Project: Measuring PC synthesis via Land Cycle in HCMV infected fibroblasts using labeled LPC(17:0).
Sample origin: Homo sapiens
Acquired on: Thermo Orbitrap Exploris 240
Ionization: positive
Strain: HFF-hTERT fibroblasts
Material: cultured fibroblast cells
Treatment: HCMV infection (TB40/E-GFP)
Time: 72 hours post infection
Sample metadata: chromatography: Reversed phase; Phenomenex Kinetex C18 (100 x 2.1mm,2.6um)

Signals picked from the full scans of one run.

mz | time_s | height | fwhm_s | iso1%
699.2565 | 418 | 1.2e5 | 7 | -
776.5211 | 418 | 5.8e5 | 4 | -
810.5265 | 418 | 5.2e5 | 11 | -
552.4983 | 418 | 3.7e5 | 5 | -
441.2247 | 418 | 3.2e5 | 9 | -
569.4772 | 418 | 2.7e5 | 7 | -
687.2021 | 418 | 2.7e5 | 8 | -
622.5819 | 418 | 2.3e5 | 5 | -
612.1823 | 418 | 2.2e5 | 19 | -
607.4336 | 418 | 2.1e5 | 4 | -
924.5657 | 418 | 2.0e5 | 7 | -
804.6105 | 418 | 1.6e5 | 6 | -
628.5509 | 419 | 1.2e6 | 6 | -
702.5875 | 419 | 8.5e5 | 4 | -
618.6290 | 419 | 4.0e5 | 4 | 54
368.3888 | 420 | 7.3e5 | 5 | 29
712.4884 | 420 | 5.2e5 | 5 | -
613.5151 | 420 | 3.3e5 | 7 | -
427.4147 | 420 | 3.0e5 | 5 | -
449.3964 | 420 | 2.9e5 | 4 | -
835.5273 | 420 | 2.3e5 | 7 | -
890.6560 | 420 | 2.0e5 | 6 | -
531.4238 | 420 | 1.1e5 | 4 | -
385.3467 | 420 | 8.5e5 | 4 | -
822.5258 | 421 | 5.9e5 | 17 | -
444.4410 | 421 | 2.9e5 | 4 | -
562.4096 | 421 | 2.1e5 | 7 | -
818.5694 | 421 | 8.1e5 | 10 | 67
823.6007 | 421 | 7.9e5 | 8 | 53
678.5433 | 421 | 3.9e5 | 9 | -
827.5568 | 421 | 2.7e5 | 7 | -
795.6262 | 421 | 2.5e5 | 6 | -
713.4916 | 421 | 2.0e5 | 6 | -
1440.8952 | 422 | 4.1e5 | 5 | 76
1066.7262 | 422 | 2.6e5 | 4 | -
398.3629 | 422 | 1.9e5 | 11 | -
815.7083 | 423 | 1.1e6 | 3 | 40
677.5827 | 423 | 6.1e5 | 7 | 48
422.2173 | 423 | 2.2e5 | 4 | -
753.5971 | 423 | 1.8e5 | 7 | -
1488.8907 | 423 | 7.0e5 | 6 | 82
912.6417 | 423 | 4.8e5 | 4 | -
792.6106 | 423 | 4.4e5 | 9 | 74
743.5870 | 423 | 4.4e5 | 7 | -
716.5585 | 423 | 3.3e5 | 4 | -
790.5945 | 423 | 1.9e5 | 5 | -
534.5242 | 424 | 1.1e6 | 3 | -
887.5615 | 424 | 1.1e6 | 6 | 67
608.6089 | 424 | 5.3e5 | 4 | -
911.6373 | 424 | 5.2e5 | 4 | -
564.5349 | 424 | 5.0e5 | 6 | -
760.2198 | 424 | 4.6e5 | 29 | -
933.5440 | 424 | 3.9e5 | 6 | -
552.5352 | 424 | 3.0e5 | 3 | -
530.4223 | 424 | 2.8e5 | 7 | -
793.5762 | 425 | 6.3e5 | 3 | -
418.2588 | 425 | 5.3e5 | 14 | -
805.5745 | 425 | 5.1e5 | 7 | -
825.5412 | 425 | 3.1e5 | 11 | -
383.3308 | 425 | 3.0e5 | 3 | -
610.5811 | 425 | 2.7e5 | 3 | -
466.2587 | 425 | 2.2e5 | 10 | -
798.5267 | 425 | 1.2e6 | 16 | -
803.5583 | 425 | 1.0e6 | 17 | -
887.6373 | 425 | 7.3e5 | 4 | -
800.5428 | 425 | 6.7e5 | 12 | 69
484.2692 | 425 | 5.3e5 | 8 | -
933.6258 | 426 | 6.7e5 | 6 | -
209.1173 | 426 | 6.3e5 | 8 | -
436.2693 | 426 | 6.2e5 | 40 | -
812.6048 | 426 | 5.9e5 | 6 | -
839.5612 | 426 | 4.5e5 | 5 | -
478.3164 | 426 | 4.4e5 | 9 | -
695.5390 | 426 | 3.1e5 | 10 | -
1448.0681 | 426 | 2.9e5 | 3 | -
813.5463 | 426 | 2.6e5 | 17 | -
575.5033 | 427 | 1.1e6 | 4 | 29
1490.1137 | 427 | 6.3e5 | 3 | 89
678.5066 | 427 | 5.9e5 | 4 | -
512.5038 | 427 | 5.7e5 | 4 | -
1259.7963 | 427 | 3.7e5 | 4 | 99
758.2216 | 428 | 8.3e5 | 56 | -
376.2119 | 428 | 8.2e5 | 11 | -
404.2066 | 428 | 2.8e5 | 15 | -
932.6225 | 428 | 9.6e5 | 7 | -
838.5587 | 428 | 4.6e5 | 10 | -
1475.0885 | 428 | 4.6e5 | 6 | -
762.5029 | 428 | 4.6e5 | 5 | -
822.5874 | 428 | 3.3e5 | 4 | -
554.5142 | 429 | 9.4e5 | 3 | -
815.5626 | 429 | 7.4e5 | 17 | -
792.5500 | 429 | 6.4e5 | 9 | -
285.2982 | 429 | 4.7e5 | 10 | -
802.5586 | 429 | 7.6e5 | 16 | -
780.6119 | 429 | 2.6e5 | 4 | -
524.5030 | 430 | 6.1e5 | 4 | -
903.5951 | 430 | 5.6e5 | 6 | -
631.5658 | 431 | 8.1e5 | 7 | -
632.5690 | 431 | 5.3e5 | 9 | -
892.6722 | 431 | 3.4e5 | 3 | -
